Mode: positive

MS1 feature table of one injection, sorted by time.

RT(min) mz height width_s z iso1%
2.72 132.105 2.6e1 3 - -
2.72 309.104 1.7e1 6 - -
2.72 290.175 1.7e1 4 - -
2.74 281.154 5.1e1 3 - -
2.75 333.178 1.5e1 3 - -
2.76 246.152 5.5e1 2 - -
2.77 259.052 2.0e1 4 - -
2.77 516.245 1.8e1 4 - -
2.77 219.057 6.8e1 3 - -
2.77 422.166 3.4e1 2 - -
2.77 158.011 1.6e1 4 - -
2.78 243.141 3.3e1 2 - -
2.79 260.170 3.5e1 3 - -
2.81 141.966 2.7e1 7 - -
2.85 159.033 1.9e1 3 - -
2.87 189.128 5.8e1 3 - -
2.88 111.022 2.2e1 23 - -
2.88 128.956 3.9e1 25 - -
2.89 231.175 6.4e1 3 - -
2.89 288.204 3.1e1 3 - -
2.89 360.222 2.9e1 5 - -
2.89 186.964 2.9e1 16 - -
2.90 360.216 4.1e1 4 - -
2.93 335.117 6.1e1 3 - -
2.93 168.069 2.0e1 3 - -
2.99 141.963 3.2e1 7 - -
3.00 158.005 2.0e1 6 - -
3.03 373.251 2.1e1 3 - -
3.03 276.158 1.6e1 2 - -
3.04 136.068 2.4e1 3 - -
3.04 128.954 4.1e1 10 - -
3.07 116.075 1.6e1 4 - -
3.09 253.125 5.5e1 4 - -
3.09 274.186 2.6e1 3 - -
3.11 280.139 3.3e1 4 - -
3.13 130.969 4.2e1 9 - -
3.14 141.963 3.1e1 24 - -
3.15 111.022 3.0e1 11 - -
3.20 146.063 2.7e1 4 - -
3.20 303.158 2.0e1 5 - -
3.22 483.057 5.9e1 3 - -
3.22 406.147 5.1e1 3 - -
3.22 113.063 3.4e1 3 - -
3.22 427.076 2.0e1 2 - -
3.23 267.141 5.4e1 3 - -
3.23 787.191 4.4e1 3 - -
3.23 207.075 2.1e1 4 - -
3.26 390.194 1.5e1 3 - -
3.28 186.964 2.5e1 7 - -
3.29 494.174 3.6e1 3 - -
3.29 420.149 2.7e1 4 - -
3.29 946.255 1.5e1 2 - -
3.30 338.095 4.8e1 2 - -
3.31 113.968 5.2e1 73 - -
3.31 419.134 3.0e1 3 - -
3.31 773.240 1.6e1 2 - -
3.31 158.006 2.3e1 15 - -
3.31 170.062 1.9e1 2 - -
3.31 169.054 1.7e1 3 - -
3.32 171.069 3.6e1 2 - -
3.33 460.247 2.0e1 4 - -
3.38 111.022 3.0e1 35 - -
3.38 524.748 1.7e1 3 - -
3.39 128.955 4.2e1 38 - -
3.40 551.925 5.3e1 2 3 81
3.40 599.164 4.2e1 4 - -
3.40 158.005 2.1e1 3 - -
3.42 138.056 1.6e1 3 - -
3.42 158.011 1.9e1 3 - -
3.43 130.969 5.0e1 5 - -
3.43 193.088 1.8e1 3 - -
3.45 303.151 1.9e1 3 - -
3.47 197.086 4.1e1 3 - -
3.48 583.181 1.8e1 3 - -
3.51 374.231 3.5e1 3 - -
3.51 186.964 2.5e1 10 - -
3.53 259.111 1.6e1 5 - -
3.54 703.219 3.4e1 3 - -
3.54 457.118 3.0e1 4 - -
3.55 117.096 5.2e1 2 - -
3.55 363.107 3.9e1 4 - -
3.56 347.142 5.0e1 4 - -
3.58 158.008 2.7e1 8 - -
3.58 377.183 1.6e1 5 - -
3.59 147.047 1.8e1 4 - -
3.59 141.965 3.0e1 4 - -
3.60 608.114 6.8e1 3 1 45
3.60 613.147 6.7e1 3 - -
3.60 1214.213 4.1e1 3 - -
3.60 603.146 3.7e1 3 - -
3.60 619.111 2.1e1 4 - -
3.61 579.138 5.6e1 4 - -
3.61 141.962 3.0e1 7 - -
3.61 614.140 2.5e1 4 - -
3.61 603.131 2.0e1 4 - -
3.62 693.078 3.2e1 4 - -
3.62 611.140 1.8e1 2 - -
3.63 130.162 2.0e1 4 - -
3.64 128.952 3.1e1 6 - -
3.64 239.129 2.5e1 3 - -
